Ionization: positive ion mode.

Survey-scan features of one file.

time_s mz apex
906 574.493 2.6e1
906 614.513 2.4e1
907 578.521 3.7e1
907 554.392 3.5e1
907 610.582 3.3e1
907 648.592 3.0e1
907 554.523 3.0e1
907 1013.446 2.5e1
907 468.257 2.4e1
907 156.992 2.4e1
907 584.184 2.2e1
907 733.382 4.6e1
907 101.077 4.2e1
907 580.533 3.4e1
907 494.434 3.0e1
907 976.466 2.8e1
907 602.508 2.3e1
907 239.231 2.3e1
907 539.498 2.2e1
907 619.541 1.5e1
908 243.877 8.6e1
908 223.982 4.9e1
908 540.506 3.7e1
908 101.013 3.4e1
908 532.446 3.2e1
908 516.308 2.1e1
908 674.595 2.1e1
908 569.552 2.0e1
908 494.787 1.7e1
908 611.416 1.5e1
908 544.179 2.4e1
908 616.530 2.1e1
908 484.456 2.1e1
909 115.969 5.8e1
909 562.486 3.9e1
909 520.446 3.7e1
909 113.969 2.4e1
909 688.616 2.0e1
909 575.499 1.6e1
909 975.476 5.1e1
909 1025.400 2.9e1
909 531.227 2.9e1
909 304.963 2.1e1
909 167.989 1.7e1
910 515.322 5.5e1
910 622.575 3.7e1
910 582.171 3.2e1
910 593.549 2.2e1
910 715.123 1.9e1
910 686.618 1.9e1
910 186.976 6.6e1
910 100.016 6.0e1
910 522.472 4.1e1
910 509.235 3.8e1
910 546.454 3.5e1
910 636.585 3.2e1
910 609.557 2.5e1
910 100.962 2.5e1
910 117.964 2.5e1
910 684.100 1.7e1
910 628.514 1.7e1
911 588.501 3.2e1
911 453.762 3.0e1
911 537.479 2.6e1
911 581.527 2.4e1
911 338.325 2.3e1
911 619.563 1.9e1
911 548.476 4.6e1
911 633.364 4.5e1
911 608.565 3.3e1
911 560.473 3.3e1
911 114.019 2.8e1
911 572.480 2.8e1
911 498.470 2.5e1
911 538.159 2.0e1
912 165.990 4.9e1
912 562.503 4.4e1
912 592.531 4.4e1
912 523.468 2.8e1
912 158.971 2.7e1
912 101.971 1.5e1
912 564.505 4.7e1
912 590.520 4.3e1
912 540.509 4.0e1
912 505.212 3.3e1
912 482.443 3.0e1
913 554.519 4.3e1
913 662.609 3.8e1
913 284.901 3.1e1
913 621.574 2.5e1
913 484.458 2.4e1
913 607.546 2.2e1
913 450.236 1.8e1
913 592.541 4.3e1
913 682.100 2.0e1
913 992.446 1.6e1
914 186.978 6.4e1
914 145.957 5.1e1
914 830.437 4.7e1
914 825.472 2.4e1
914 591.522 1.9e1
914 296.115 1.8e1
914 636.602 4.4e1
914 658.565 2.6e1
914 676.619 2.6e1
914 563.497 2.2e1
914 541.511 1.9e1
915 496.454 3.8e1
915 553.513 2.4e1
915 991.469 2.2e1
915 266.111 1.9e1
915 521.459 1.9e1
915 598.417 1.6e1
915 304.953 1.6e1
915 630.533 2.9e1
915 602.521 2.9e1
915 558.475 2.0e1
915 313.887 1.9e1
915 286.897 1.8e1
915 651.612 1.7e1
916 550.492 5.6e1
916 830.451 4.3e1
916 606.553 3.8e1
916 650.601 3.7e1
916 539.500 2.9e1
916 609.150 1.9e1
916 680.593 1.7e1
916 536.483 5.7e1
916 526.499 5.4e1
916 799.473 3.6e1
916 633.548 2.2e1
916 649.610 2.0e1
916 158.964 1.6e1
917 606.539 5.4e1
917 144.987 4.7e1
917 506.433 3.1e1
917 615.371 1.7e1
917 596.569 4.8e1
917 973.456 2.6e1
917 553.526 2.4e1
917 504.425 2.1e1
917 605.551 2.1e1
917 760.482 1.6e1
917 468.430 1.5e1
918 522.462 5.5e1
918 594.549 5.0e1
918 508.447 4.4e1
918 154.971 2.0e1
918 629.530 1.7e1
918 659.577 1.6e1
918 613.499 1.5e1
918 182.959 5.8e1
918 561.091 4.8e1
918 622.572 4.6e1
918 618.552 3.9e1
918 577.501 2.8e1
918 621.547 2.5e1
918 871.410 1.8e1
918 229.139 1.7e1
919 615.207 8.0e1
919 538.492 5.9e1
919 371.083 4.6e1
919 485.258 4.1e1
919 558.454 2.5e1
919 512.479 4.8e1
919 542.169 2.8e1
919 498.475 2.7e1
919 484.449 2.7e1
919 591.525 2.7e1
919 702.626 1.5e1
920 633.365 5.2e1
920 610.569 3.6e1
920 648.598 3.5e1
920 607.548 3.4e1
920 616.380 2.8e1
920 634.377 2.6e1
920 270.272 2.4e1
920 599.362 5.5e1
920 580.532 4.8e1
920 546.466 3.7e1
920 551.504 3.0e1
920 453.757 2.9e1
921 636.593 4.2e1
921 586.488 3.7e1
921 284.899 3.2e1
921 138.979 2.7e1
921 628.533 2.3e1
921 103.963 2.2e1
921 603.520 2.1e1
921 633.559 2.0e1
921 513.490 1.7e1
921 182.962 6.4e1
921 588.499 3.8e1
921 110.022 3.1e1
921 704.652 1.6e1
922 604.532 4.7e1
922 622.584 4.4e1
922 314.265 3.5e1
922 690.622 2.4e1
922 635.587 2.1e1
